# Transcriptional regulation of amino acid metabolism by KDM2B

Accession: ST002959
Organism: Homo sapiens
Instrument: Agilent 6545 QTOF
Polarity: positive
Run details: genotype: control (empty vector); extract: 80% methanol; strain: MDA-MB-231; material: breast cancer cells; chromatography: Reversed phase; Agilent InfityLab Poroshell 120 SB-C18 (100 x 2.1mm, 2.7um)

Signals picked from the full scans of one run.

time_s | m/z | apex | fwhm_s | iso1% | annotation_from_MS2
135 | 503.151 | 2.1e6 | 4 | 23 |
136 | 320.091 | 6.8e6 | 4 | 11 |
136 | 260.196 | 3.0e6 | 3 | 14 | C12H26N3O3+
136 | 486.171 | 1.9e6 | 4 | 21 |
137 | 182.081 | 3.0e8 | 5 | 10 | C9H11NO3 [M+H]+
137 | 165.054 | 2.9e7 | 5 | 10 |
137 | 136.076 | 2.4e7 | 5 | 9 | C8H10NO+
137 | 363.155 | 1.2e7 | 4 | 23 | C18H23N2O6+
137 | 123.044 | 8.9e6 | 5 | 7 |
137 | 204.063 | 6.0e6 | 6 | 9 |
137 | 119.049 | 4.3e6 | 5 | - |
137 | 147.044 | 3.7e6 | 5 | - | C9H7O2+
137 | 201.065 | 3.2e6 | 5 | 16 |
137 | 91.054 | 2.7e6 | 5 | 8 |
137 | 95.049 | 2.3e6 | 5 | 7 |
137 | 385.128 | 1.1e7 | 4 | 15 | S-adenosylhomocysteine, C14H20N6O5S [M+H]+
137 | 401.123 | 5.6e6 | 4 | 15 |
137 | 193.067 | 3.9e6 | 4 | 16 |
137 | 383.112 | 1.9e6 | 5 | 16 |
137 | 344.133 | 1.8e6 | 8 | 17 |
138 | 296.072 | 1.9e6 | 5 | 11 |
140 | 338.101 | 7.8e6 | 6 | 12 | C11H20N3O7S+
140 | 322.106 | 6.4e6 | 4 | 10 |
141 | 388.109 | 4.0e6 | 6 | 29 |
142 | 132.065 | 5.8e6 | 5 | - |
142 | 90.055 | 1.8e6 | 5 | - |
143 | 156.138 | 2.1e6 | 5 | - |
150 | 143.081 | 3.4e6 | 8 | - |
150 | 123.055 | 2.2e6 | 20 | - |
150 | 157.097 | 1.6e6 | 7 | - |
153 | 132.102 | 5.6e8 | 6 | 6 |
153 | 86.097 | 9.7e7 | 6 | 7 |
153 | 263.195 | 5.7e6 | 5 | 12 | C12H27N2O4+
153 | 154.083 | 4.3e6 | 6 | 7 |
156 | 218.138 | 1.2e7 | 5 | 11 |
159 | 198.087 | 3.8e6 | 5 | - | C8H12N3O3+
160 | 268.103 | 5.4e6 | 4 | 10 |
163 | 154.083 | 3.5e6 | 6 | 7 |
164 | 132.102 | 5.9e8 | 6 | 6 |
164 | 86.097 | 6.3e7 | 6 | 6 |
164 | 263.195 | 5.3e6 | 4 | 12 | C12H27N2O4+
166 | 380.111 | 1.2e7 | 6 | 14 |
175 | 284.098 | 4.5e6 | 5 | 11 |
177 | 137.046 | 1.8e7 | 5 | 6 |
177 | 269.088 | 1.8e7 | 5 | 11 | C10H12N4O5 [M+H]+
177 | 666.130 | 3.4e6 | 6 | 26 |
177 | 314.145 | 2.4e6 | 6 | 13 |
177 | 333.569 | 1.8e6 | 6 | 23 |
181 | 294.154 | 4.4e6 | 17 | 13 |
183 | 251.069 | 1.8e7 | 5 | 9 | C8H15N2O5S+
183 | 296.127 | 4.9e6 | 6 | 11 |
183 | 273.050 | 1.5e6 | 6 | 8 |
183 | 176.037 | 1.5e6 | 5 | 6 | C6H10NO3S+
185 | 221.149 | 2.1e6 | 6 | 10 |
185 | 144.065 | 1.5e6 | 6 | - |
188 | 216.029 | 1.7e6 | 6 | 6 |
189 | 194.048 | 3.2e7 | 5 | 7 | C6H12NO4S+
189 | 239.105 | 2.0e6 | 5 | 9 |
190 | 261.144 | 1.6e6 | 4 | - |
200 | 499.115 | 3.5e6 | 5 | 19 |
205 | 556.138 | 1.6e6 | 4 | 23 |
210 | 181.987 | 1.7e6 | 209 | - |
214 | 144.047 | 2.6e6 | 4 | - |
220 | 380.111 | 2.1e6 | 4 | 14 |
226 | 194.048 | 2.5e6 | 4 | 6 | C6H12NO4S+
231 | 247.128 | 2.5e6 | 4 | 11 |
236 | 144.065 | 1.6e6 | 4 | - | C6H10NO3+
239 | 166.086 | 6.7e8 | 4 | 10 |
239 | 120.081 | 1.6e8 | 4 | 9 | C8H10N+
239 | 331.164 | 1.6e7 | 4 | 20 | C18H23N2O4+
239 | 103.055 | 1.5e7 | 4 | 7 |
239 | 188.068 | 3.5e6 | 4 | 11 |
239 | 131.049 | 3.4e6 | 4 | - |
239 | 149.060 | 3.3e6 | 4 | - |
239 | 107.049 | 2.7e6 | 4 | 9 |
239 | 95.049 | 1.7e6 | 4 | - |
247 | 434.121 | 2.2e6 | 4 | 17 | C16H24N3O9S+
252 | 328.138 | 2.7e6 | 8 | 18 |
256 | 219.134 | 1.6e6 | 4 | 9 | Serylleucine, C9H18N2O4 [M+H]+
257 | 232.154 | 8.1e7 | 4 | 12 | C11H22NO4+
260 | 100.076 | 1.6e6 | 229 | - |
268 | 237.123 | 1.6e6 | 4 | 14 | C12H17N2O3+
270 | 203.138 | 4.3e6 | 4 | 9 |
271 | 220.118 | 2.3e8 | 4 | 10 |
271 | 265.175 | 7.3e6 | 4 | 13 |
271 | 246.114 | 2.6e6 | 6 | 9 |
271 | 202.107 | 2.6e6 | 4 | - |
271 | 242.099 | 2.6e6 | 4 | 9 |
271 | 319.034 | 2.3e6 | 4 | - |
272 | 291.172 | 3.3e6 | 6 | 14 |
275 | 233.058 | 2.7e6 | 6 | 9 | C8H13N2O4S+
278 | 195.122 | 2.6e6 | 4 | 8 |
278 | 247.128 | 2.4e6 | 4 | 12 | C10H19N2O5+
280 | 261.144 | 3.5e6 | 4 | 11 |
290 | 149.027 | 3.0e6 | 4 | - |
300 | 152.128 | 2.1e6 | 4 | - | C6H18NO3+
302 | 245.059 | 1.9e6 | 4 | 9 | C9H13N2O4S+
304 | 253.118 | 1.7e6 | 4 | 14 | C12H16N2O4 [M+H]+
313 | 188.070 | 5.1e7 | 4 | 13 |
313 | 205.097 | 1.5e8 | 4 | 12 |
313 | 409.187 | 8.0e6 | 3 | 25 | C22H25N4O4+
313 | 146.060 | 2.2e6 | 4 | 8 |
322 | 208.063 | 4.0e6 | 6 | 7 |
322 | 222.079 | 1.8e6 | 6 | 8 |
322 | 253.121 | 1.7e6 | 6 | 9 |
323 | 144.065 | 1.9e6 | 5 | 7 |
324 | 192.069 | 4.2e6 | 4 | 8 | C7H14NO3S+
324 | 237.127 | 1.5e6 | 4 | 10 |
325 | 298.096 | 2.7e7 | 4 | 12 | 5'-methylthioadenosine, C11H15N5O3S [M+H]+
325 | 314.091 | 2.6e6 | 6 | 12 |
328 | 135.101 | 3.4e6 | 4 | - |
331 | 295.129 | 2.3e6 | 4 | 15 |
334 | 256.175 | 2.4e6 | 4 | 11 |
334 | 239.148 | 2.2e6 | 4 | 11 | C10H23O6+
340 | 261.144 | 4.5e6 | 4 | 11 | gamma-Glutamylleucine, C11H20N2O5 [M+H]+
340 | 246.169 | 3.7e6 | 4 | 12 |
344 | 231.170 | 4.2e6 | 4 | 11 | C11H23N2O3+
350 | 163.976 | 7.2e6 | 311 | - |
350 | 196.002 | 6.7e6 | 322 | 4 |
354 | 115.075 | 5.5e7 | 6 | 7 | Gamma-Caprolactone, C6H10O2 [M+H]+
354 | 132.102 | 5.6e6 | 6 | - |
354 | 97.065 | 4.7e6 | 6 | 7 |
355 | 157.133 | 1.6e6 | 62 | - |
357 | 261.144 | 5.9e6 | 5 | 11 | gamma-Glutamylleucine, C11H20N2O5 [M+H]+
360 | 114.091 | 8.0e6 | 5 | - | C6H12NO+
362 | 180.065 | 1.6e6 | 5 | - | C9H10NO3+
366 | 335.105 | 1.6e6 | 4 | 16 |
377 | 442.147 | 2.0e6 | 4 | 20 | folic acid, C19H19N7O6 [M+H]+
377 | 295.128 | 1.7e6 | 5 | 15 |
378 | 300.201 | 2.7e6 | 6 | 14 | C12H26O7 [M+NH4]+
382 | 454.248 | 6.1e6 | 4 | 52 |
384 | 234.133 | 9.8e7 | 5 | 11 | C10H20NO5+
384 | 305.187 | 5.9e6 | 5 | 15 |
384 | 279.191 | 5.1e6 | 5 | 13 |
384 | 260.129 | 4.6e6 | 5 | - |
392 | 265.154 | 3.0e6 | 4 | 15 |
397 | 251.665 | 1.7e6 | 4 | 24 |
401 | 194.081 | 5.2e6 | 4 | 11 | C10H11NO3 [M+H]+
401 | 239.138 | 2.8e6 | 5 | 15 | C12H19N2O3+
407 | 318.190 | 1.6e6 | 27 | 16 |
414 | 344.227 | 6.1e6 | 6 | 15 | C14H30O8 [M+NH4]+
415 | 329.148 | 2.1e6 | 4 | 22 |
419 | 149.117 | 5.3e6 | 6 | 8 |
419 | 194.174 | 2.4e6 | 6 | 9 |
419 | 166.143 | 1.6e6 | 6 | - | C7H20NO3+
420 | 113.096 | 4.6e6 | 8 | - |
429 | 149.117 | 2.4e6 | 4 | 7 |
433 | 210.134 | 1.6e6 | 4 | 9 |
435 | 245.185 | 6.7e6 | 4 | 13 |
446 | 388.254 | 9.6e6 | 5 | 17 | C16H34O9 [M+NH4]+
454 | 149.117 | 1.7e6 | 5 | 7 |
455 | 950.492 | 2.2e6 | 5 | 6 |
455 | 950.089 | 2.1e6 | 4 | 22 |
455 | 950.687 | 1.6e6 | 4 | - |
455 | 791.907 | 1.5e6 | 5 | 91 |
456 | 950.291 | 2.6e6 | 5 | 9 |
456 | 792.076 | 1.7e6 | 4 | 6 |
461 | 953.090 | 2.2e6 | 4 | - |
461 | 953.292 | 1.9e6 | 5 | - |
461 | 794.412 | 1.5e6 | 4 | - |
461 | 952.893 | 1.5e6 | 4 | - |
466 | 565.923 | 1.8e6 | 5 | - |
466 | 646.626 | 1.8e6 | 6 | - |
466 | 646.770 | 1.7e6 | 5 | - |
466 | 565.798 | 1.6e6 | 4 | - |
466 | 566.048 | 1.5e6 | 5 | - |
466 | 754.228 | 1.5e6 | 5 | - |
467 | 948.086 | 5.2e6 | 6 | 10 |
467 | 948.287 | 5.2e6 | 5 | 5 |
467 | 677.493 | 4.8e6 | 5 | - |
467 | 790.240 | 4.7e6 | 5 | 73 |
467 | 677.637 | 4.6e6 | 6 | - |
467 | 947.886 | 4.1e6 | 6 | 29 |
467 | 592.933 | 3.9e6 | 5 | - |
467 | 790.073 | 3.8e6 | 5 | 116 |
467 | 948.487 | 3.6e6 | 6 | - |
467 | 593.057 | 3.5e6 | 5 | - |
467 | 677.350 | 3.1e6 | 6 | 4 |
467 | 677.780 | 2.9e6 | 5 | - |
467 | 592.807 | 2.7e6 | 5 | 56 |
467 | 593.183 | 2.6e6 | 5 | - |
467 | 1184.856 | 2.3e6 | 6 | - |
467 | 948.688 | 2.1e6 | 5 | - |
467 | 677.922 | 1.9e6 | 5 | - |
467 | 947.686 | 1.8e6 | 5 | - |
467 | 1184.607 | 1.7e6 | 6 | 117 |
467 | 677.207 | 1.6e6 | 4 | 27 |
467 | 1185.356 | 1.6e6 | 6 | - |
467 | 646.482 | 1.5e6 | 5 | - |
467 | 789.908 | 1.5e6 | 5 | - |
469 | 335.105 | 3.1e7 | 5 | 17 | Penicillin G, C16H18N2O4S [M+H]+
474 | 432.281 | 9.9e6 | 4 | 20 |
478 | 620.036 | 2.2e6 | 4 | 93 |
481 | 279.170 | 7.6e6 | 4 | 16 |
481 | 204.136 | 1.1e7 | 4 | 24 |
481 | 407.264 | 8.1e6 | 4 | 24 |
488 | 279.169 | 2.0e6 | 5 | 18 |
491 | 111.117 | 1.7e7 | 5 | 9 |
491 | 129.127 | 2.4e6 | 5 | - |
491 | 192.196 | 2.0e6 | 4 | 10 |
498 | 476.307 | 6.5e6 | 4 | 22 |
506 | 393.173 | 8.2e7 | 5 | 20 | Sparfloxacin, C19H22F2N4O3 [M+H]+
508 | 204.123 | 2.2e6 | 6 | 11 |
520 | 520.333 | 4.7e6 | 4 | 24 | undecaethylene glycol, C22H46O12 [M+NH4]+
520 | 185.164 | 4.1e6 | 10 | 11 |
537 | 185.164 | 3.8e6 | 9 | 11 |
539 | 564.358 | 2.8e6 | 4 | 25 | C24H50O13 [M+NH4]+
540 | 163.133 | 2.6e7 | 5 | 9 |
540 | 180.159 | 1.0e7 | 5 | 9 |
540 | 208.190 | 6.0e6 | 5 | 11 |
540 | 117.091 | 5.1e6 | 5 | - |
550 | 109.101 | 1.7e8 | 5 | 9 |
550 | 127.112 | 3.6e7 | 5 | 9 | C8H15O+
550 | 145.122 | 3.1e7 | 6 | 9 |
550 | 234.186 | 3.4e6 | 6 | 12 |
550 | 162.149 | 3.4e6 | 5 | - | C8H20NO2+
550 | 167.104 | 2.3e6 | 6 | 9 |
556 | 444.281 | 3.2e6 | 4 | 21 | C20H38N5O6+
561 | 309.126 | 1.0e7 | 5 | 16 |
564 | 199.180 | 4.0e6 | 6 | 12 |
569 | 309.126 | 1.7e7 | 6 | 16 |
569 | 702.697 | 1.9e6 | 4 | 110 |
574 | 163.133 | 6.8e6 | 5 | 8 |
574 | 208.190 | 2.1e6 | 5 | 11 |
574 | 180.159 | 1.6e6 | 5 | - |
575 | 218.211 | 1.9e6 | 5 | 13 |
578 | 353.117 | 2.0e7 | 4 | 18 |
580 | 183.078 | 1.7e6 | 6 | 16 |
583 | 199.180 | 2.3e7 | 6 | 13 |
587 | 191.127 | 4.2e6 | 4 | 9 | C9H19O4+
587 | 236.185 | 2.4e6 | 4 | 13 |
587 | 101.060 | 2.2e6 | 5 | - |
587 | 479.286 | 1.7e6 | 5 | 25 | C24H39N4O6+
587 | 208.154 | 1.5e6 | 4 | 9 | C9H22NO4+
590 | 337.259 | 2.0e6 | 4 | 17 |
590 | 292.201 | 2.0e6 | 4 | 17 |
593 | 335.105 | 2.3e6 | 4 | 16 | C16H19N2O4S+
594 | 572.314 | 3.2e6 | 4 | 26 | C22H46N5O12+
596 | 206.138 | 2.1e6 | 6 | 10 | C9H20NO4+
597 | 355.063 | 1.8e7 | 5 | 20 |
604 | 199.180 | 9.6e6 | 7 | 11 | C11H23N2O+
609 | 456.126 | 2.3e7 | 5 | 23 |
619 | 111.117 | 1.9e6 | 4 | - | C8H15+
619 | 169.133 | 6.9e6 | 10 | - |
626 | 783.406 | 2.2e6 | 5 | 124 |
633 | 771.436 | 2.5e6 | 4 | 85 |
645 | 216.159 | 2.0e6 | 5 | 12 | C11H22NO3+
648 | 367.132 | 1.5e6 | 4 | 21 |
656 | 456.126 | 2.9e7 | 4 | 23 |
658 | 236.073 | 1.9e6 | 6 | 13 |
658 | 213.195 | 1.6e6 | 8 | - |
664 | 367.132 | 6.4e6 | 5 | 20 |
672 | 213.196 | 5.3e6 | 5 | 14 |
686 | 161.153 | 3.8e6 | 5 | 9 | C9H21O2+
686 | 143.143 | 2.7e6 | 5 | 10 | C9H19O+
686 | 105.091 | 1.9e6 | 5 | 6 | C5H13O2+
687 | 679.436 | 1.4e7 | 5 | 37 |
687 | 340.222 | 6.4e6 | 5 | 34 |
687 | 223.143 | 2.5e6 | 6 | 12 |
692 | 213.196 | 1.6e6 | 6 | - |
704 | 133.101 | 6.6e6 | 96 | 11 | C10H13+
707 | 300.277 | 4.7e6 | 4 | 39 |
713 | 230.175 | 1.0e7 | 4 | 13 | C12H24NO3+
713 | 275.232 | 4.8e6 | 4 | 14 |
713 | 212.164 | 4.8e6 | 4 | 13 |
719 | 295.165 | 1.8e6 | 5 | 16 |
722 | 163.111 | 1.9e7 | 5 | 12 |
727 | 227.211 | 3.9e6 | 6 | 14 | C13H27N2O+
733 | 216.195 | 4.1e6 | 4 | 14 | C12H26NO2+
734 | 191.164 | 1.9e6 | 5 | - |
735 | 227.211 | 6.2e6 | 6 | 14 | C13H27N2O+
736 | 241.227 | 3.7e6 | 4 | 15 |
737 | 223.096 | 6.2e6 | 4 | 13 |
737 | 177.054 | 4.7e6 | 4 | 10 |
737 | 268.153 | 3.1e6 | 4 | 16 |
739 | 251.127 | 2.2e6 | 5 | 15 |
739 | 88.076 | 5.5e6 | 548 | 5 |
741 | 175.090 | 2.2e6 | 65 | - |
747 | 240.159 | 1.8e6 | 5 | - |
751 | 232.190 | 2.1e6 | 5 | 12 |
753 | 235.132 | 1.8e6 | 11 | - |
753 | 270.169 | 1.9e6 | 5 | 16 |
756 | 241.227 | 1.6e7 | 5 | 16 |
756 | 307.096 | 2.1e6 | 4 | 19 | C19H15O4+
760 | 268.153 | 7.2e6 | 4 | 16 |
760 | 296.184 | 2.7e6 | 4 | 16 | C16H26NO4+
764 | 419.268 | 1.0e7 | 4 | 46 |
764 | 197.164 | 1.8e6 | 6 | 12 | C11H21N2O+
765 | 837.531 | 1.5e7 | 4 | 44 |
765 | 272.185 | 2.0e6 | 5 | 14 |
765 | 255.158 | 1.8e6 | 5 | - |
767 | 158.154 | 6.7e7 | 5 | 10 |
767 | 203.211 | 2.7e6 | 5 | 11 | C11H27N2O+
770 | 179.106 | 3.9e6 | 4 | - | C11H15O2+
772 | 436.432 | 1.5e6 | 311 | - |
772 | 244.190 | 1.4e8 | 5 | 15 |
772 | 226.179 | 5.6e7 | 5 | 15 |
772 | 289.248 | 3.4e7 | 6 | 15 |
772 | 258.205 | 7.7e6 | 5 | 14 |
772 | 266.172 | 3.4e6 | 5 | 14 | C13H25NNaO3+
772 | 198.184 | 3.1e6 | 5 | - | C12H24NO+
772 | 487.374 | 2.3e6 | 3 | 25 |
772 | 240.195 | 2.0e6 | 5 | - | C14H26NO2+
772 | 273.205 | 1.7e6 | 5 | 16 |
772 | 331.258 | 1.6e6 | 6 | 18 |
779 | 412.261 | 1.7e6 | 3 | 37 |
781 | 441.797 | 3.5e6 | 6 | 51 |
781 | 419.269 | 1.4e8 | 5 | 47 |
781 | 837.532 | 6.5e7 | 5 | 46 |
781 | 430.259 | 2.3e6 | 5 | 46 |
783 | 228.195 | 9.8e6 | 6 | 13 |
783 | 273.253 | 1.8e6 | 5 | 20 |
785 | 225.148 | 2.3e6 | 5 | - |
785 | 279.092 | 1.7e6 | 4 | 19 |
787 | 241.227 | 3.5e6 | 6 | 15 |
790 | 421.316 | 9.2e7 | 6 | 25 |
790 | 451.327 | 1.6e7 | 7 | - |
790 | 796.568 | 4.5e6 | 4 | 51 |
790 | 419.301 | 2.6e6 | 6 | 26 |
790 | 463.327 | 2.5e6 | 6 | 31 |
790 | 1143.791 | 1.9e6 | 3 | 73 |
790 | 393.285 | 2.9e8 | 6 | 22 |
790 | 376.259 | 1.5e8 | 5 | 22 |
790 | 768.539 | 3.5e7 | 4 | 50 |
790 | 449.347 | 7.6e6 | 6 | 28 |
790 | 408.285 | 6.8e6 | 5 | 27 |
790 | 751.509 | 5.8e6 | 3 | 45 |
790 | 398.240 | 2.3e6 | 6 | 28 |
790 | 477.378 | 2.0e6 | 6 | 29 |
792 | 452.330 | 4.6e6 | 7 | - |
797 | 241.227 | 3.3e6 | 6 | 13 |
802 | 223.063 | 2.9e6 | 25 | - |
806 | 211.180 | 3.1e6 | 6 | 13 |
807 | 149.012 | 3.9e6 | 559 | - |
818 | 255.242 | 1.6e6 | 11 | 18 |
818 | 311.184 | 1.4e7 | 4 | 19 |
818 | 356.242 | 3.3e6 | 4 | 20 |
821 | 411.271 | 2.3e6 | 4 | 46 |
823 | 211.180 | 4.4e6 | 8 | 13 | C12H23N2O+
824 | 258.206 | 1.6e6 | 5 | 17 |
828 | 191.142 | 2.1e6 | 4 | 14 |
829 | 274.273 | 7.7e6 | 5 | 18 |
829 | 295.190 | 3.9e6 | 5 | 18 |
829 | 334.221 | 1.6e6 | 4 | 17 | C16H32NO6+
830 | 463.294 | 1.8e6 | 4 | 51 |
833 | 528.667 | 2.0e6 | 4 | 101 |
834 | 255.242 | 2.0e6 | 5 | 16 |
835 | 195.101 | 1.2e7 | 5 | 13 |
835 | 167.070 | 1.9e6 | 5 | 9 |
840 | 241.227 | 3.8e6 | 4 | 14 |
841 | 294.227 | 3.0e6 | 4 | 12 |
841 | 230.247 | 2.9e6 | 4 | 14 |
842 | 290.268 | 2.4e6 | 5 | 17 |
846 | 332.149 | 2.1e6 | 5 | 20 | C18H18O5 [M+NH4]+
847 | 305.221 | 3.1e6 | 4 | 18 |
848 | 262.201 | 2.0e6 | 5 | 15 |
848 | 273.206 | 1.8e6 | 5 | - |
849 | 172.169 | 1.9e6 | 5 | 11 |
852 | 230.248 | 2.1e7 | 5 | 15 |
853 | 258.206 | 1.2e7 | 4 | 15 |
853 | 303.264 | 2.5e6 | 4 | 17 |
853 | 407.112 | 1.6e6 | 5 | 26 |
854 | 432.238 | 1.1e7 | 4 | 26 |
855 | 460.268 | 6.7e6 | 4 | 28 |
855 | 415.211 | 3.7e6 | 4 | 30 |
856 | 283.274 | 1.8e6 | 6 | 19 |
857 | 269.258 | 2.0e6 | 20 | 18 |
866 | 293.174 | 4.0e6 | 4 | 17 | C17H25O4+
870 | 269.258 | 1.8e6 | 6 | - |
870 | 272.221 | 2.3e6 | 4 | 17 |
871 | 291.101 | 2.3e6 | 4 | 21 |
872 | 325.199 | 1.6e6 | 4 | 20 |
875 | 88.076 | 4.2e6 | 6 | - |
877 | 304.299 | 8.3e6 | 4 | 22 |
879 | 228.195 | 1.4e7 | 6 | 14 | C13H26NO2+
879 | 319.295 | 2.8e6 | 5 | 18 |
880 | 242.211 | 5.4e6 | 5 | - |
896 | 349.106 | 1.5e6 | 4 | 23 |
898 | 343.295 | 6.5e6 | 4 | 20 | C19H39N2O3+
901 | 327.078 | 6.3e6 | 4 | 20 |
901 | 372.135 | 1.6e6 | 4 | 19 |
902 | 186.185 | 1.8e6 | 4 | - |
904 | 470.274 | 1.9e6 | 4 | 23 |
906 | 296.221 | 6.5e7 | 4 | 19 |
906 | 107.049 | 5.7e6 | 4 | 6 |
906 | 324.252 | 3.6e6 | 4 | 21 | C19H34NO3+
908 | 332.330 | 2.7e6 | 5 | 23 |
910 | 235.169 | 1.2e7 | 4 | 16 |
910 | 242.283 | 2.1e6 | 4 | 15 |
910 | 269.258 | 1.6e6 | 4 | 19 |
911 | 427.117 | 3.9e7 | 5 | 28 |
911 | 298.346 | 2.0e6 | 4 | 21 |
917 | 279.206 | 9.1e7 | 4 | 17 |
917 | 219.174 | 1.0e7 | 4 | 15 |
917 | 324.263 | 7.2e6 | 5 | 20 |
917 | 557.406 | 1.5e6 | 3 | 33 | C32H53N4O4+
918 | 277.179 | 7.9e6 | 4 | 19 |
919 | 249.184 | 1.4e7 | 4 | 17 |
921 | 258.279 | 6.0e7 | 4 | 18 |
921 | 332.330 | 7.1e6 | 4 | 23 |
